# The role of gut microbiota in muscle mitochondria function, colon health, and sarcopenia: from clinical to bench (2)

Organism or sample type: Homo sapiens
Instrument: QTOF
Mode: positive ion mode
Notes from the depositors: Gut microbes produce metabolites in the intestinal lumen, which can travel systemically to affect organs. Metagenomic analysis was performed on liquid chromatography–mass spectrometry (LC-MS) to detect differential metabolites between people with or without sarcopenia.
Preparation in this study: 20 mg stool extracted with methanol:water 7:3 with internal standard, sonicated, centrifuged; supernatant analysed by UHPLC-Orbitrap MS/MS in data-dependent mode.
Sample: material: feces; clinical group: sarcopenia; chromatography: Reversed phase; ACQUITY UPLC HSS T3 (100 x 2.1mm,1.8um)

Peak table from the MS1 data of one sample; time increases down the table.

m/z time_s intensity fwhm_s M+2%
311.160 139 7.2e2 7 -
283.166 139 5.1e2 6 -
309.145 139 3.6e2 18 -
225.075 140 1.6e3 5 -
127.039 140 1.5e3 3 -
380.155 140 1.5e3 3 -
401.084 140 1.3e3 3 -
269.099 140 1.1e3 2 -
105.070 140 8.3e2 3 -
230.101 140 8.2e2 3 -
327.047 140 7.7e2 2 -
252.122 140 6.9e2 4 -
137.060 140 5.9e2 11 -
204.160 140 5.1e2 2 -
307.128 140 4.5e2 11 -
359.130 140 4.5e2 3 -
229.132 140 4.3e2 3 -
214.051 140 3.7e2 2 -
197.092 140 1.0e3 3 -
255.085 140 7.3e2 5 -
295.079 140 7.1e2 3 -
201.075 140 6.8e2 3 -
186.149 140 5.8e2 2 -
81.034 140 5.5e2 13 -
303.136 140 4.8e2 11 -
290.123 140 4.6e2 3 -
246.114 140 3.1e2 2 -
255.133 141 1.6e3 3 -
126.103 141 1.4e3 3 -
109.028 141 1.4e3 4 -
257.150 141 8.7e2 3 -
266.125 141 8.2e2 2 -
174.059 141 8.0e2 3 -
203.139 141 5.3e2 3 -
323.196 141 3.8e2 5 -
612.212 141 3.7e2 15 -
301.149 141 3.0e2 2 -
250.118 141 1.1e3 6 -
172.133 141 7.4e2 3 -
319.130 141 5.3e2 14 -
150.083 141 4.7e2 3 -
339.155 141 4.7e2 23 -
289.120 141 4.4e2 6 -
282.134 141 4.4e2 6 -
295.137 141 4.4e2 6 -
134.096 141 4.2e2 6 -
240.123 141 3.9e2 3 -
240.087 141 3.8e2 2 -
191.089 142 1.1e3 3 -
617.167 142 8.8e2 12 -
503.285 142 6.8e2 3 -
154.122 142 5.4e2 2 -
299.196 142 4.8e2 3 -
251.175 142 4.0e2 3 -
223.058 142 3.3e2 2 -
214.108 142 3.3e2 3 -
265.117 142 3.0e2 3 -
252.181 142 6.1e2 3 -
287.196 142 5.4e2 3 -
146.062 142 4.7e2 6 -
294.144 142 4.0e2 7 -
337.141 142 3.4e2 9 -
379.159 142 3.1e2 2 -
139.039 143 1.7e3 4 -
227.138 143 1.4e3 3 -
300.159 143 8.6e2 3 -
283.106 143 7.8e2 3 -
379.099 143 7.0e2 4 -
97.029 143 6.4e2 5 -
165.137 143 4.0e2 3 -
317.150 143 2.9e2 4 -
455.115 143 1.0e3 8 -
256.175 143 1.0e3 3 -
133.086 143 7.9e2 2 -
89.060 143 5.4e2 3 -
199.096 143 4.2e2 8 -
323.160 143 4.1e2 24 -
701.281 143 3.9e2 7 -
254.139 144 9.7e2 4 -
286.107 144 4.6e2 3 -
221.129 144 3.6e2 6 -
310.129 144 3.5e2 3 -
56.966 144 3.5e2 4 -
276.124 144 3.4e2 3 -
185.012 144 1.6e3 3 -
253.153 144 8.2e2 4 -
418.168 144 7.3e2 2 -
146.117 144 6.6e2 6 -
293.153 144 6.3e2 7 -
195.112 144 5.9e2 3 -
209.079 144 5.7e2 10 -
259.997 144 5.5e2 2 -
265.123 144 4.9e2 3 -
233.128 144 3.8e2 7 -
235.106 144 3.4e2 4 -
208.155 144 3.3e2 2 -
285.181 145 1.4e3 3 -
480.170 145 8.6e2 9 -
387.195 145 6.2e2 3 -
321.167 145 5.8e2 3 -
409.109 145 5.7e2 3 -
204.159 145 4.9e2 2 -
253.070 145 4.7e2 9 -
501.099 145 4.7e2 3 -
127.075 145 4.5e2 21 -
167.002 145 4.5e2 2 -
325.176 145 4.3e2 8 -
363.156 145 3.7e2 11 -
234.116 145 3.6e2 2 -
171.033 145 3.6e2 2 -
389.201 145 3.2e2 3 -
333.145 145 3.1e2 8 -
111.984 145 3.0e2 10 -
258.217 145 1.2e3 3 -
279.134 145 9.5e2 8 -
539.229 145 8.0e2 15 -
391.150 145 6.7e2 5 -
170.081 145 4.3e2 3 -
192.064 145 3.8e2 2 -
265.155 145 3.6e2 12 -
85.029 145 3.3e2 2 -
349.176 145 3.3e2 7 -
222.087 146 7.1e2 3 -
152.071 146 5.7e2 4 -
118.065 146 5.3e2 3 -
153.054 146 5.2e2 3 -
245.185 146 4.9e2 4 -
167.070 146 4.0e2 2 -
337.176 146 3.8e2 3 -
486.129 146 3.5e2 4 -
97.065 146 3.4e2 10 -
547.161 146 3.2e2 3 -
365.175 146 3.1e2 5 -
473.106 146 8.1e2 13 -
299.110 146 7.0e2 3 -
119.073 146 5.4e2 3 -
296.199 146 5.4e2 3 -
91.055 146 5.2e2 7 -
487.141 146 4.3e2 4 -
195.064 146 4.1e2 7 -
349.145 146 4.1e2 3 -
453.178 146 3.1e2 4 -
306.144 146 3.0e2 3 -
293.185 147 5.9e2 4 -
207.064 147 4.6e2 7 -
529.151 147 4.1e2 3 -
139.075 147 3.7e2 9 -
309.157 147 1.3e3 3 -
289.211 147 8.4e2 3 -
309.037 147 6.1e2 2 -
247.107 147 4.3e2 3 -
83.050 147 4.1e2 10 -
339.191 148 3.2e2 4 -
379.151 148 3.0e2 2 -
280.121 148 2.9e2 5 -
237.159 148 1.0e3 7 -
126.066 148 7.7e2 2 -
182.091 148 5.9e2 2 -
454.190 148 5.0e2 9 -
377.133 148 4.6e2 4 -
251.139 148 4.3e2 7 -
619.181 148 4.3e2 10 -
351.156 148 4.1e2 10 -
156.978 148 4.0e2 7 -
265.069 148 3.5e2 3 -
459.146 149 1.4e3 10 -
452.169 149 1.0e3 3 -
249.123 149 9.5e2 3 -
362.170 149 9.4e2 3 -
317.113 149 8.1e2 3 -
303.191 149 6.6e2 3 -
321.153 149 5.1e2 4 -
268.126 149 4.3e2 3 -
336.153 149 4.1e2 11 -
239.139 149 3.0e2 3 -
192.138 149 1.2e3 4 -
241.106 149 4.6e2 20 -
269.094 149 4.4e2 2 -
283.166 149 3.2e2 5 -
429.136 149 3.1e2 10 -
209.164 150 6.8e2 5 -
201.076 150 6.4e2 4 -
261.124 150 5.1e2 3 -
307.202 150 4.4e2 4 -
85.065 150 3.2e2 3 -
401.084 150 9.9e2 3 -
323.196 150 7.4e2 4 -
549.300 150 6.2e2 2 -
206.118 150 5.9e2 6 -
361.140 150 5.0e2 6 -
69.070 150 4.7e2 4 -
57.071 150 4.2e2 3 -
53.020 150 4.1e2 26 -
310.184 150 3.1e2 4 -
103.123 151 1.6e3 4 -
301.154 151 8.2e2 4 -
466.160 151 7.8e2 4 -
299.196 151 6.8e2 4 -
273.192 151 4.7e2 2 -
102.091 151 3.5e2 3 -
